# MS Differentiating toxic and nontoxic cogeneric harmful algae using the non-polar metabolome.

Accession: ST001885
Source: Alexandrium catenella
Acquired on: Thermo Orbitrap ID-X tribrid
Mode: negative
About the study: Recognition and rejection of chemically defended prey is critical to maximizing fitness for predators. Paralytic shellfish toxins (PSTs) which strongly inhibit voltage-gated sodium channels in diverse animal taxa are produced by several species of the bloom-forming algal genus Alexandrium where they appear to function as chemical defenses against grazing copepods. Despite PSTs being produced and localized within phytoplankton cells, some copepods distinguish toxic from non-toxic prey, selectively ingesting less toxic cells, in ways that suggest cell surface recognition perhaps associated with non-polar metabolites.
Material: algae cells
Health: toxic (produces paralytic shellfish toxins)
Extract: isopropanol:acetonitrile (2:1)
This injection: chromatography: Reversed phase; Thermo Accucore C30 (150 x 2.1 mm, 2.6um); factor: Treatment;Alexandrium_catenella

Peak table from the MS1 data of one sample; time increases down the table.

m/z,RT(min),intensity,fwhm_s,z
724.487,5.72,2.5e5,3,-
722.487,5.72,1.6e5,4,-
590.408,5.72,1.0e5,3,-
1091.709,5.74,1.1e5,6,-
1000.529,5.75,4.2e5,5,1
961.496,5.75,2.9e5,4,1
883.577,5.75,2.7e5,4,1
1991.071,5.75,1.7e5,7,1
929.567,5.75,1.5e5,4,1
1007.485,5.75,1.2e5,3,1
848.348,5.76,6.3e5,6,1
1101.522,5.76,2.7e5,6,1
1095.523,5.76,2.7e5,6,1
1080.557,5.76,1.9e5,6,-
1147.547,5.76,1.1e5,6,1
1132.471,5.76,9.9e4,5,-
200.859,5.76,1.7e5,6,-
1071.520,5.76,1.6e5,5,1
1896.084,5.76,1.6e5,5,1
633.619,5.76,1.4e5,8,1
1134.534,5.76,1.1e5,7,-
905.652,5.76,1.0e5,6,-
173.435,5.77,2.1e5,3,-
1028.532,5.77,1.6e5,2,-
1027.529,5.77,1.5e5,6,-
1048.682,5.77,1.4e5,9,-
1041.499,5.77,1.3e5,8,1
1672.914,5.77,1.3e5,5,1
691.501,5.77,1.2e5,6,-
1990.067,5.77,1.2e5,4,-
1566.967,5.77,1.1e5,20,-
1180.555,5.77,1.0e5,6,-
1313.795,5.77,1.0e5,3,-
955.583,5.78,3.6e5,3,1
1898.087,5.78,2.3e5,5,1
212.911,5.78,1.9e5,33,-
1781.150,5.78,1.8e5,2,1
1083.534,5.78,1.7e5,6,1
1115.540,5.78,1.7e5,7,1
1014.726,5.78,1.7e5,6,1
1058.507,5.78,1.7e5,5,-
1993.075,5.78,1.5e5,4,-
1081.559,5.78,1.4e5,7,-
1057.504,5.78,1.4e5,6,-
1038.546,5.78,1.3e5,6,1
1229.550,5.78,1.2e5,5,-
1115.509,5.78,1.0e5,7,1
1002.535,5.78,9.9e4,5,-
969.523,5.79,1.7e5,4,-
931.668,5.79,1.3e5,5,1
356.998,5.79,1.1e5,9,-
338.988,5.79,1.0e5,4,-
831.577,5.79,9.9e4,7,-
218.989,5.79,9.8e4,24,-
1119.515,5.80,4.0e5,7,1
1133.531,5.80,1.4e5,6,-
1231.719,5.80,1.3e5,7,1
757.543,5.80,1.2e5,5,1
1187.503,5.80,1.1e5,9,1
909.593,5.81,4.0e5,6,1
825.604,5.81,1.2e5,9,1
827.514,5.81,1.0e5,6,-
988.710,5.82,5.8e5,6,1
724.519,5.82,2.2e5,3,-
678.529,5.82,1.9e5,4,1
1906.050,5.84,1.4e5,6,1
320.998,5.84,9.7e4,44,-
565.011,5.84,9.6e4,43,-
749.499,5.85,4.1e5,5,1
1020.676,5.85,1.9e5,6,1
748.503,5.85,9.5e4,4,-
921.503,5.87,5.6e5,6,1
220.984,5.87,9.6e4,22,-
551.517,5.87,1.7e5,7,1
1258.006,5.87,1.0e5,2,-
680.515,5.88,2.4e5,3,-
801.574,5.88,2.1e5,5,1
1662.873,5.88,1.6e5,4,1
926.673,5.88,1.1e5,3,-
1957.072,5.88,1.1e5,3,1
955.699,5.88,1.1e5,6,-
817.561,5.88,9.7e4,3,-
1021.531,5.89,4.4e5,4,1
1123.711,5.89,2.6e5,6,1
1045.679,5.89,1.7e5,12,1
1087.521,5.89,1.6e5,4,-
1396.766,5.89,1.1e5,4,1
1303.817,5.89,1.0e5,4,1
268.986,5.89,9.9e4,44,-
981.524,5.89,9.5e4,5,1
986.550,5.90,6.1e5,4,1
999.697,5.90,5.2e5,8,1
1075.713,5.90,1.8e5,6,1
1086.518,5.90,1.2e5,6,-
156.981,5.91,2.0e5,6,-
1026.716,5.91,1.4e5,8,1
397.889,5.91,1.3e5,6,-
170.833,5.91,1.1e5,7,-
159.975,5.92,4.4e5,6,-
707.527,5.92,2.8e5,4,1
